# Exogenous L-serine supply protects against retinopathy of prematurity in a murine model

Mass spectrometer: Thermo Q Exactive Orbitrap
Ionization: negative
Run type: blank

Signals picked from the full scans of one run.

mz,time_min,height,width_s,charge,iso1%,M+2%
396.864,6.18,8.4e3,9,-,-,-
280.094,6.18,7.6e3,7,-,-,-
96.019,6.20,1.3e4,37,-,-,-
209.057,6.20,9.8e3,18,-,-,-
254.079,6.20,9.3e3,20,-,-,-
284.126,6.20,8.9e3,27,-,-,-
201.096,6.20,7.5e3,22,-,-,-
132.083,6.20,7.2e3,46,-,-,-
186.066,6.22,1.3e4,64,-,-,-
83.037,6.22,1.1e4,36,-,-,-
162.041,6.22,1.0e4,46,-,-,-
166.097,6.22,1.0e4,16,-,-,-
108.046,6.22,9.7e3,78,-,-,-
215.075,6.22,8.5e3,21,-,-,-
146.048,6.22,8.3e3,13,-,-,-
574.898,6.22,7.5e3,7,-,-,-
221.103,6.24,9.6e3,82,-,-,-
327.190,6.27,1.3e4,57,-,-,-
221.889,6.27,1.2e4,29,-,-,-
183.010,6.27,1.0e4,128,-,-,-
178.097,6.27,9.8e3,32,-,-,-
115.578,6.27,9.7e3,33,-,-,-
94.963,6.29,2.6e4,26,-,-,-
207.011,6.29,1.3e4,182,-,-,-
83.010,6.29,1.1e4,71,-,-,-
85.039,6.29,1.0e4,92,-,-,-
353.214,6.29,9.1e3,8,-,-,-
103.029,6.29,8.8e3,34,-,-,-
263.104,6.29,8.5e3,28,-,-,-
172.916,6.29,8.0e3,11,-,-,-
78.354,6.29,7.4e3,56,-,-,-
188.065,6.31,1.2e4,80,-,-,-
227.092,6.31,1.2e4,16,-,-,-
273.109,6.31,1.2e4,13,-,-,-
238.072,6.31,1.0e4,29,-,-,-
229.108,6.31,9.6e3,9,-,-,-
122.966,6.31,9.4e3,9,-,-,-
271.094,6.31,8.5e3,41,-,-,-
184.070,6.31,8.1e3,12,-,-,-
574.932,6.31,7.8e3,7,-,-,-
